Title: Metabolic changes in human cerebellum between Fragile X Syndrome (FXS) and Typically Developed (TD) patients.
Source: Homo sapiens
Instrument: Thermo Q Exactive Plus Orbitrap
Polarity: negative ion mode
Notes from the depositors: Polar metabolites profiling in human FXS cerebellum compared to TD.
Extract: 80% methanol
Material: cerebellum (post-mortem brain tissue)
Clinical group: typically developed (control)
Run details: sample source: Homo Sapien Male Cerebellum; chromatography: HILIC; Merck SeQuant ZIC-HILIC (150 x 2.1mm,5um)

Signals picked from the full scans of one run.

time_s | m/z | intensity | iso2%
8 | 106.040 | 1.7e6 | -
8 | 83.024 | 5.8e5 | -
8 | 107.035 | 5.3e5 | -
8 | 145.051 | 2.8e5 | -
16 | 161.913 | 5.1e5 | -
20 | 106.040 | 1.1e6 | -
20 | 115.075 | 3.6e5 | -
21 | 109.039 | 2.8e5 | -
27 | 143.107 | 2.7e5 | -
29 | 106.040 | 1.3e6 | -
29 | 107.035 | 3.7e5 | -
29 | 109.040 | 2.4e5 | -
29 | 132.056 | 2.3e5 | -
37 | 115.075 | 3.4e5 | -
45 | 115.075 | 3.6e5 | -
46 | 106.040 | 1.8e6 | -
46 | 107.035 | 5.2e5 | -
46 | 132.056 | 3.6e5 | -
46 | 145.051 | 3.1e5 | -
54 | 143.107 | 3.1e5 | -
55 | 115.075 | 3.7e5 | -
55 | 94.979 | 3.6e5 | -
58 | 106.040 | 1.5e6 | -
58 | 107.035 | 4.5e5 | -
59 | 83.024 | 5.2e5 | -
59 | 109.039 | 3.7e5 | -
65 | 161.913 | 3.8e5 | -
68 | 145.051 | 2.8e5 | -
77 | 143.107 | 2.5e5 | -
78 | 94.979 | 3.1e5 | -
81 | 115.075 | 3.7e5 | -
83 | 143.107 | 2.8e5 | -
83 | 89.023 | 2.3e5 | -
84 | 178.902 | 4.0e5 | -
89 | 83.024 | 5.9e5 | -
89 | 143.107 | 2.8e5 | -
89 | 89.023 | 2.6e5 | -
95 | 115.075 | 3.8e5 | -
96 | 107.035 | 6.3e5 | -
96 | 145.051 | 3.9e5 | -
98 | 106.040 | 2.2e6 | -
98 | 89.023 | 2.6e5 | -
99 | 146.024 | 2.5e5 | -
100 | 80.964 | 3.0e5 | -
106 | 106.040 | 2.0e6 | -
106 | 107.035 | 6.2e5 | -
106 | 109.039 | 3.9e5 | -
106 | 145.051 | 3.3e5 | -
108 | 115.075 | 4.1e5 | -
114 | 115.075 | 4.0e5 | -
114 | 143.107 | 2.8e5 | -
114 | 265.148 | 5.6e5 | 5
117 | 234.064 | 5.0e5 | -
118 | 134.894 | 4.6e5 | -
118 | 227.201 | 7.9e6 | 1
119 | 374.245 | 2.0e6 | 3
121 | 236.096 | 1.2e6 | 5
121 | 219.175 | 1.0e6 | -
121 | 107.035 | 6.9e5 | -
121 | 199.170 | 4.6e5 | -
121 | 133.991 | 2.5e5 | -
127 | 253.145 | 5.2e5 | -
127 | 236.078 | 2.9e5 | 8
128 | 143.107 | 4.3e5 | -
130 | 165.040 | 3.4e5 | -
130 | 146.965 | 3.2e5 | -
130 | 149.096 | 3.1e5 | -
133 | 143.107 | 6.2e5 | -
137 | 187.006 | 1.5e6 | 4
137 | 89.023 | 2.4e5 | -
139 | 106.040 | 2.6e6 | -
139 | 83.024 | 9.2e5 | -
139 | 107.035 | 8.1e5 | -
139 | 109.040 | 5.9e5 | -
139 | 145.051 | 5.1e5 | -
139 | 134.894 | 4.0e5 | -
139 | 91.029 | 3.0e5 | -
139 | 82.029 | 2.5e5 | -
140 | 734.914 | 2.4e5 | -
141 | 118.903 | 1.2e6 | -
141 | 116.906 | 1.2e6 | -
141 | 129.091 | 6.5e5 | -
141 | 120.900 | 4.2e5 | -
141 | 146.024 | 2.4e5 | -
142 | 243.171 | 4.9e5 | -
144 | 182.045 | 2.7e5 | -
145 | 229.156 | 8.4e5 | 1
146 | 917.481 | 3.2e6 | -
146 | 202.108 | 1.8e6 | -
146 | 236.093 | 1.3e6 | -
146 | 931.497 | 1.0e6 | -
146 | 708.350 | 7.8e5 | -
146 | 115.075 | 6.1e5 | -
147 | 213.963 | 8.7e5 | 10
147 | 129.091 | 5.2e5 | -
147 | 133.991 | 2.6e5 | -
147 | 717.694 | 2.6e5 | -
152 | 166.053 | 1.3e6 | -
152 | 172.991 | 8.1e5 | 5
152 | 80.964 | 2.8e5 | -
